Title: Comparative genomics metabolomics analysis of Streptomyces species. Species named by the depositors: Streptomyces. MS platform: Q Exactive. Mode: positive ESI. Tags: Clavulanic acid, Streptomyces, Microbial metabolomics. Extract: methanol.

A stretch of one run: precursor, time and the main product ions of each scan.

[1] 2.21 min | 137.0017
mass=116.0054;height=100.0 mass=86.0040;height=78.3 mass=107.0002;height=38.1 mass=76.9988;height=26.2 mass=95.0092;height=17.7 mass=120.0015;height=9.6 mass=79.0217;height=6.9 mass=108.9950;height=6.2 mass=107.9899;height=3.2 mass=125.0105;height=3.2 mass=97.9947;height=2.9 mass=110.9964;height=2.8 mass=92.0580;height=2.2

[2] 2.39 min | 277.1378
mass=139.0726;height=100.0 mass=139.0585;height=14.0 mass=138.0550;height=10.7 mass=277.1391;height=3.6 mass=127.0727;height=3.4 mass=144.0654;height=3.3 mass=145.0693;height=2.7 mass=169.0688;height=2.5 mass=127.0588;height=2.5 mass=187.0798;height=2.3 mass=126.0553;height=2.1 mass=151.0728;height=2.1

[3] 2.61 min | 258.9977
mass=198.9944;height=100.0 mass=137.0117;height=52.8 mass=155.0223;height=30.9 mass=217.0048;height=21.4 mass=180.9842;height=9.8 mass=79.0218;height=6.7 mass=183.9719;height=5.8 mass=151.9991;height=5.6 mass=258.9980;height=5.3 mass=222.0115;height=3.5 mass=170.0098;height=3.3 mass=141.0885;height=3.2 mass=119.0010;height=3.1 mass=160.0279;height=2.1

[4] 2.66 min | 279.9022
mass=220.0603;height=100.0 mass=219.0569;height=44.3 mass=217.8840;height=11.6 mass=150.0265;height=6.0 mass=202.0499;height=5.5 mass=149.0233;height=5.0 mass=127.0728;height=5.0 mass=174.0550;height=4.4 mass=173.0516;height=3.1 mass=154.0867;height=2.7 mass=201.0475;height=2.3 mass=235.8938;height=2.2

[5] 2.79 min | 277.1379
mass=139.0726;height=100.0 mass=127.0727;height=16.3 mass=277.1380;height=14.6 mass=151.0727;height=8.0 mass=138.0550;height=5.8 mass=146.0812;height=2.7 mass=127.0591;height=2.4 mass=169.0690;height=2.1

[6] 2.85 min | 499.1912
mass=139.0727;height=100.0 mass=127.0728;height=52.3 mass=277.1380;height=31.0 mass=265.1378;height=17.7 mass=151.0729;height=9.9

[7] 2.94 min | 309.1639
mass=139.0727;height=100.0 mass=151.0727;height=77.0 mass=127.0729;height=33.9 mass=183.0988;height=17.6 mass=171.0989;height=13.7 mass=170.9544;height=11.2 mass=188.9660;height=6.3 mass=177.0651;height=5.5 mass=138.0551;height=4.9 mass=230.9626;height=4.7 mass=74.9317;height=3.2 mass=152.9445;height=3.1

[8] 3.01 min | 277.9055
mass=139.0727;height=100.0 mass=140.0777;height=48.9 mass=127.0728;height=45.8 mass=151.0727;height=16.8 mass=128.0763;height=16.0 mass=152.0778;height=15.1 mass=140.0678;height=10.9 mass=215.8866;height=8.6 mass=128.0694;height=8.4 mass=138.0550;height=2.3 mass=97.0511;height=2.3

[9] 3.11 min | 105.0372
mass=105.0376;height=100.0 mass=79.0549;height=37.6 mass=95.0497;height=37.2 mass=103.0546;height=35.4 mass=77.0060;height=10.1

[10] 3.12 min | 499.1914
mass=139.0726;height=100.0 mass=127.0728;height=61.6 mass=140.0776;height=25.0 mass=278.1397;height=23.5 mass=277.1386;height=13.0 mass=266.1390;height=10.9 mass=265.1377;height=10.2 mass=151.0731;height=8.0 mass=128.0766;height=7.3 mass=128.0687;height=4.8 mass=289.7542;height=3.2 mass=270.2477;height=2.5 mass=76.9148;height=2.2

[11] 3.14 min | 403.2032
mass=139.0727;height=100.0 mass=127.0728;height=55.6 mass=151.0727;height=10.2 mass=277.1380;height=7.8

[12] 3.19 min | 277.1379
mass=139.0726;height=100.0 mass=277.1378;height=61.1 mass=127.0727;height=45.3 mass=151.0726;height=25.8
